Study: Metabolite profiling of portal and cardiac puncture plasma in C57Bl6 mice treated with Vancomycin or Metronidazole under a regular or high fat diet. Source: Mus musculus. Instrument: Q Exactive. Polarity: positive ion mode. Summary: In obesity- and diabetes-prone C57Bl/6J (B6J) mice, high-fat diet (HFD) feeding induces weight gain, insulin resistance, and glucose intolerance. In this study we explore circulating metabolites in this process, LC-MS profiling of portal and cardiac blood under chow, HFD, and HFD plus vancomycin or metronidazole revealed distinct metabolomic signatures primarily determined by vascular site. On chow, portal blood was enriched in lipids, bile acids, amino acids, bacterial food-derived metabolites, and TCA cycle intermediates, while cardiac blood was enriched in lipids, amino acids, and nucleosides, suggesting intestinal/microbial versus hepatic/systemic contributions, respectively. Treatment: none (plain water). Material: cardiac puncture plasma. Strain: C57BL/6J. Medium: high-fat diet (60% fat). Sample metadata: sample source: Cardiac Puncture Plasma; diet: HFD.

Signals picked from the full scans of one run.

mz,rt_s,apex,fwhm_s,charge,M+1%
130.158,273,2.0e6,2,-,-
130.049,273,8.8e5,1,-,-
514.374,274,2.2e5,8,-,-
485.353,274,2.1e5,8,-,-
83.060,274,7.0e5,11,-,-
180.065,274,5.4e5,5,1,10
146.980,274,2.2e5,25,-,-
176.054,275,1.2e6,2,1,8
144.981,275,3.6e5,26,-,-
222.015,275,2.9e5,7,-,-
233.040,275,2.1e5,8,-,-
130.049,276,1.2e6,4,-,-
176.054,276,1.3e6,4,-,-
190.070,277,1.1e6,8,-,-
134.044,277,6.2e5,6,-,-
158.044,277,5.4e5,6,1,7
172.059,277,2.6e5,8,-,-
220.018,277,8.5e5,8,1,8
140.106,277,5.4e5,10,-,-
180.086,277,7.5e5,10,-,-
162.075,277,3.8e5,10,-,-
137.045,277,2.5e5,4,-,-
333.332,277,2.4e5,6,1,13
122.096,277,2.1e5,10,-,-
118.049,278,2.9e5,5,-,-
228.106,278,2.4e5,8,-,-
76.039,278,1.8e5,5,-,-
304.298,278,1.7e6,7,1,21
332.329,278,1.0e6,6,-,-
145.049,278,5.4e5,10,1,8
163.059,278,3.4e5,11,1,8
210.096,278,3.2e5,8,1,8
706.146,278,2.3e5,4,-,-
198.096,279,1.4e6,10,1,6
130.049,279,1.0e6,2,-,-
102.127,279,7.2e5,16,-,-
127.038,279,4.6e5,11,-,-
186.221,279,3.8e5,7,1,14
276.073,279,3.1e5,6,-,-
131.162,279,2.8e5,12,-,-
228.267,279,2.3e5,6,-,-
261.129,279,3.0e5,5,1,10
85.028,280,6.5e5,9,-,-
262.178,280,5.6e5,18,1,17
259.073,280,1.8e5,6,-,-
130.158,280,3.1e6,10,-,-
81.025,280,2.6e6,1,-,-
97.028,280,3.2e5,8,-,-
497.273,281,8.5e5,4,-,-
245.066,281,3.6e5,26,-,-
709.067,281,9.1e5,48,-,-
83.016,281,3.8e5,1,-,-
515.283,281,3.0e5,2,-,-
496.270,282,3.2e6,3,-,-
715.058,282,1.6e6,48,-,-
139.053,282,6.2e5,6,-,-
717.055,282,9.5e5,47,-,-
482.291,282,2.6e6,2,1,29
531.307,282,1.6e6,4,-,-
514.280,282,1.0e6,4,-,-
640.180,282,6.9e5,2,-,-
240.151,282,2.2e5,6,-,-
538.278,282,1.1e6,3,-,-
463.267,282,7.2e5,2,-,-
282.277,282,3.4e5,2,-,-
500.301,283,3.1e6,3,1,32
517.327,283,2.4e6,3,1,40
157.027,283,2.2e6,3,-,-
126.021,283,1.3e6,2,-,-
558.288,283,9.9e5,2,-,-
462.264,283,2.8e6,3,-,-
168.032,283,9.7e5,2,-,-
300.199,283,4.9e5,4,-,-
594.309,283,3.0e6,3,1,41
157.029,283,2.3e6,8,-,-
561.352,284,1.6e6,2,1,24
160.044,284,1.1e6,3,-,-
160.104,284,4.3e5,7,-,-
161.026,285,1.1e6,1,-,-
256.174,285,9.2e5,8,-,-
218.047,285,5.1e5,4,-,-
159.985,285,3.5e5,1,-,-
160.033,285,1.8e6,4,-,-
168.064,285,1.5e6,4,-,-
640.188,285,1.0e6,4,-,-
83.016,286,1.2e6,4,-,-
594.307,287,1.3e6,2,-,-
408.379,287,4.5e5,3,-,-
157.043,287,1.1e6,4,-,-
538.277,287,5.3e5,3,-,-
239.147,288,2.7e6,8,-,-
462.264,288,1.4e6,4,-,-
640.194,288,9.5e5,3,-,-
151.096,290,9.7e5,1,-,-
101.003,290,1.7e6,5,-,-
159.987,290,2.5e5,7,-,-
163.059,290,1.4e6,4,-,-
391.099,292,7.2e5,4,-,-
295.064,292,1.0e6,2,-,-
204.055,292,1.7e6,4,-,-
137.039,292,1.5e6,2,-,-
215.058,292,3.8e5,4,-,-
175.001,293,9.2e5,1,-,-
160.046,293,9.0e5,9,-,-
383.113,293,4.1e5,3,-,-
81.019,293,9.2e5,2,-,-
273.082,294,3.0e6,3,1,10
205.056,294,6.2e5,2,-,-
151.061,294,2.6e5,2,-,-
160.105,294,2.5e5,6,-,-
244.077,294,6.3e5,2,-,-
127.038,295,1.3e6,7,-,-
652.332,295,1.5e6,3,1,40
366.099,295,6.5e5,6,-,-
162.075,296,7.3e5,6,-,-
97.028,296,9.2e5,6,-,-
640.197,296,5.0e5,1,-,-
145.049,296,2.5e6,9,-,-
85.028,296,1.6e6,9,-,-
81.025,297,2.5e6,4,-,-
181.089,297,4.6e5,3,-,-
109.028,297,2.2e5,5,-,-
539.281,297,5.5e5,4,-,-
482.282,298,6.1e5,2,-,-
538.278,298,2.3e6,5,-,-
784.372,298,1.2e6,3,1,38
144.065,299,3.9e5,5,-,-
136.039,299,1.6e6,2,-,-
270.083,299,5.8e5,4,-,-
154.049,299,3.1e6,4,1,10
120.047,299,1.7e6,8,-,-
651.529,299,5.0e5,2,-,-
114.091,299,3.0e5,4,-,-
244.077,300,6.8e5,3,-,-
383.113,300,3.4e5,2,-,-
160.046,300,3.0e5,4,-,-
625.514,300,9.5e5,4,-,-
177.065,300,3.0e5,2,-,-
344.080,300,4.9e5,3,-,-
136.039,301,1.1e6,3,-,-
291.068,301,3.7e5,5,-,-
626.517,301,4.3e5,4,-,-
623.498,301,2.5e5,2,-,-
613.514,301,2.3e5,1,-,-
640.183,301,2.1e5,2,-,-
262.163,302,1.8e5,2,-,-
580.412,302,2.5e5,3,-,-
227.149,302,6.5e5,5,-,-
342.137,303,4.8e5,1,-,-
599.499,303,2.5e6,3,1,36
140.999,304,3.9e5,4,-,-
551.893,304,2.4e5,3,-,-
660.466,304,2.8e5,5,-,-
601.515,305,7.8e5,3,1,44
603.531,305,1.9e6,3,1,41
269.099,305,1.3e6,5,-,-
152.056,305,3.6e5,3,-,-
136.061,305,2.8e6,5,1,8
551.392,305,3.1e5,2,-,-
89.059,305,1.8e5,2,-,-
466.172,305,2.3e5,2,-,-
168.122,305,1.8e5,5,-,-
660.967,306,2.1e5,2,-,-
474.324,306,3.2e5,5,-,-
196.125,306,2.0e5,26,-,-
575.499,306,1.2e6,3,1,41
602.425,306,4.9e5,6,1,26
577.514,306,2.7e5,2,1,46
522.371,306,2.8e5,3,-,-
234.086,307,2.1e5,5,-,-
602.927,307,3.1e5,6,2,40
456.150,307,3.7e5,4,-,-
202.052,307,3.5e5,4,-,-
342.137,307,2.5e5,1,-,-
631.445,308,3.7e5,6,2,86
190.106,308,2.1e5,7,-,-
416.282,308,3.5e5,6,-,-
74.096,308,1.7e6,6,-,-
240.151,308,1.8e5,18,-,-
711.498,308,1.9e5,5,-,-
256.174,309,5.7e5,24,-,-
256.067,309,3.7e5,3,-,-
711.999,309,1.8e5,2,-,-
391.099,310,4.4e5,6,1,19
307.024,310,2.9e5,8,-,-
219.025,310,2.4e5,6,-,-
85.039,310,2.4e5,25,-,-
573.404,310,5.0e5,6,1,26
328.230,310,3.6e5,7,1,23
305.155,310,2.2e5,7,-,-
283.173,310,1.1e6,8,1,15
300.199,311,2.4e6,8,1,14
83.060,311,8.7e5,21,1,4
166.071,311,4.7e5,5,-,-
573.906,311,2.8e5,8,-,-
682.979,311,2.4e5,6,2,56
298.112,312,1.4e6,5,1,10
358.241,312,3.0e5,6,1,12
239.147,312,1.4e6,28,-,-
682.478,312,3.5e5,6,-,-
320.094,312,4.3e5,5,1,9
544.384,312,3.2e5,6,2,63
342.137,312,2.8e5,1,-,-
291.068,313,4.1e5,10,-,-
280.148,313,3.8e5,7,1,8
240.179,313,3.7e5,65,-,-
103.050,313,2.1e5,6,-,-
653.458,313,4.1e5,8,2,60
74.096,314,2.1e6,3,-,-
273.046,314,3.3e5,7,-,-
284.205,314,3.3e5,15,-,-
223.987,314,2.7e5,25,-,-
257.073,314,2.3e6,7,1,9
260.073,314,8.2e5,9,-,-
263.072,314,7.4e5,10,-,-
80.020,314,1.5e6,2,-,-
159.027,314,3.4e5,15,-,-
130.060,315,5.1e5,26,-,-
196.153,315,2.9e5,23,-,-
342.137,315,2.4e5,2,-,-
364.119,315,1.9e5,2,-,-
132.076,315,2.3e5,1,-,-
505.387,315,2.0e5,4,-,-
80.020,316,1.5e6,1,-,-
238.092,316,3.1e5,6,1,10
515.363,316,2.0e5,8,2,63
733.512,316,1.8e5,6,-,-
624.437,316,4.5e5,7,2,58
173.077,316,2.5e5,18,-,-
595.919,317,2.4e5,7,-,-
704.491,318,3.3e5,7,2,64
257.111,318,3.5e5,5,-,-
595.417,319,3.7e5,8,-,-
81.025,319,3.3e5,3,-,-
550.626,319,1.3e6,4,-,-
551.629,320,5.3e5,5,-,-
233.062,321,6.0e5,8,1,8
675.972,321,2.7e5,6,2,48
518.350,321,2.1e5,6,-,-
486.342,321,2.0e5,6,2,45
114.066,321,1.8e5,21,-,-
147.076,321,3.0e5,2,-,-
522.594,321,2.9e5,4,-,-
132.076,321,2.7e5,1,-,-
296.043,321,2.3e5,18,-,-
529.043,321,2.1e5,6,3,74
130.049,321,1.9e5,5,-,-
566.396,321,2.8e5,7,2,68
675.470,322,3.6e5,7,-,-
211.043,322,2.5e5,14,-,-
509.696,323,1.9e5,6,-,-
284.097,323,1.0e6,5,1,10
190.049,323,8.1e5,2,1,10
152.056,323,6.3e5,5,-,-
364.119,323,4.4e5,1,-,-
342.137,323,3.9e5,1,-,-
162.075,323,3.4e5,2,-,-
202.067,323,2.5e5,1,-,-
180.086,323,2.5e5,1,-,-
527.400,323,2.4e5,4,2,63
74.096,323,2.3e6,10,-,-
306.078,323,1.2e6,5,1,9
80.020,323,1.1e6,5,-,-
322.052,323,2.8e5,5,-,-
646.952,323,2.4e5,8,-,-
342.137,325,2.2e5,1,-,-
646.450,325,3.4e5,8,1,36
726.504,325,2.7e5,8,2,70
460.309,325,2.6e5,6,-,-
617.429,326,3.1e5,6,-,-
201.983,326,1.5e6,5,1,4
130.158,326,8.7e5,10,-,-
126.054,326,1.9e5,54,-,-
510.030,326,1.8e5,7,3,54
537.376,326,1.9e5,8,-,-
203.034,327,3.7e5,4,-,-
260.051,327,2.6e5,6,1,6
183.112,327,6.3e5,4,1,10
697.483,327,3.0e5,7,1,37
617.931,327,2.4e5,7,-,-
708.141,327,1.4e6,4,1,40
465.166,327,3.3e5,3,1,22
205.067,327,1.7e6,9,1,7
155.053,327,7.8e5,3,-,-
248.062,328,5.4e5,3,-,-
86.096,328,2.7e5,2,-,-
80.020,328,8.4e5,5,-,-
222.096,328,9.7e5,14,-,-
181.052,328,8.1e5,6,-,-
312.128,328,4.0e5,4,1,15
226.109,328,3.2e5,5,-,-
451.154,328,1.9e5,3,1,31
226.081,329,1.4e6,5,1,12
83.060,329,7.0e5,38,-,-
697.985,329,2.1e5,8,-,-
588.410,329,2.1e5,9,2,72
204.086,329,1.2e6,14,-,-
151.096,329,8.6e5,71,-,-
140.106,329,2.3e5,12,-,-
402.267,329,2.2e5,5,1,19
524.371,329,2.0e5,8,-,-
798.534,329,1.9e5,3,1,52
112.050,329,2.5e5,5,-,-
774.536,330,1.4e6,3,1,52
780.581,330,9.1e5,9,1,45
86.282,330,2.2e5,2,-,-
772.521,330,2.1e5,3,1,46
136.061,331,2.5e6,1,-,-
344.225,332,2.0e6,6,1,17
325.355,332,3.2e5,4,-,-
81.025,332,2.0e5,2,-,-
83.168,332,1.9e5,2,-,-
549.413,332,2.4e5,3,2,63
790.531,332,1.5e6,3,1,53
505.024,332,2.7e5,4,1,8
668.463,332,2.4e5,8,2,85
724.522,332,2.3e6,3,1,42
792.546,332,1.7e6,3,1,54
80.024,333,1.4e6,2,-,-
387.355,333,2.4e5,4,-,-
428.246,333,3.2e5,11,1,26
327.199,333,2.4e5,6,-,-
360.336,333,1.2e6,4,1,25
388.391,333,5.3e5,4,-,-
782.598,334,1.2e6,4,-,-
387.081,334,3.6e5,4,1,20
639.944,334,1.8e5,6,-,-
85.393,334,1.8e5,3,-,-
267.153,335,6.1e5,7,1,11
783.602,335,5.9e5,5,1,36
84.945,335,2.7e5,3,-,-
639.442,335,2.6e5,8,-,-
754.567,335,3.1e6,4,1,48
762.499,335,2.0e5,5,1,61
750.536,335,2.5e6,4,1,49
186.075,336,3.6e5,13,-,-
719.496,336,2.1e5,8,2,90
726.537,336,7.7e5,3,1,51
728.553,336,6.4e5,4,1,45
342.370,336,2.2e5,4,1,27
474.203,337,2.5e5,4,1,33
738.501,337,2.1e5,4,1,60
332.307,337,3.1e5,6,1,32
702.537,337,3.4e5,3,-,-
276.068,338,1.2e6,4,1,11
700.521,338,5.9e5,3,1,44
745.493,338,5.5e5,3,1,39
307.163,338,2.9e5,3,1,24
610.422,338,1.8e5,7,-,-
215.092,338,1.7e6,76,1,5
742.532,338,1.6e6,3,1,42
130.158,338,7.1e5,9,-,-
158.026,338,1.2e6,75,-,-
216.084,338,7.7e5,74,-,-
690.977,338,2.0e5,7,-,-
80.024,338,1.4e6,2,1,11
366.289,338,5.9e5,4,1,27
758.598,338,5.6e5,3,1,58
122.096,339,3.7e5,62,-,-
690.475,339,2.3e5,8,1,38
185.128,339,3.5e5,5,1,12
760.612,339,2.4e5,3,1,42
581.330,339,2.3e5,4,1,43
730.568,340,1.7e6,3,1,47
732.583,340,7.7e5,3,1,44
226.142,340,2.8e5,8,1,17
519.700,340,2.7e5,7,-,-
516.299,340,2.1e5,6,1,31
539.047,340,2.1e5,7,-,-
571.425,340,2.7e5,4,1,26
716.516,341,1.6e6,3,1,43
677.241,341,5.0e5,4,1,33
354.407,341,3.3e5,3,1,26
348.324,341,2.4e5,9,-,-
571.927,341,1.8e5,3,2,37
704.552,341,2.7e5,3,1,43
665.484,341,2.5e5,3,1,49
74.096,342,2.4e6,8,-,-
270.314,342,5.5e5,4,1,18
619.442,342,3.0e5,3,1,53
520.034,342,2.3e5,7,3,47
80.020,342,5.9e5,11,-,-
661.456,342,2.1e5,8,-,-
137.045,342,3.8e5,1,-,-
342.137,342,2.9e5,1,-,-
364.119,342,2.8e5,1,-,-
180.086,342,2.4e5,1,-,-
340.355,343,1.8e6,5,1,25
80.024,343,1.5e6,3,-,-
130.158,343,9.8e5,2,-,-
254.158,343,3.3e5,12,-,-
374.339,343,4.0e5,5,-,-
130.158,344,1.4e6,2,-,-
468.438,344,5.8e5,4,1,34
262.178,344,3.5e5,7,-,-
231.082,344,1.8e5,11,-,-
361.271,345,4.8e5,3,1,26
621.299,345,2.1e5,3,1,40
500.352,345,2.2e5,7,3,74
242.283,345,5.6e5,4,1,16
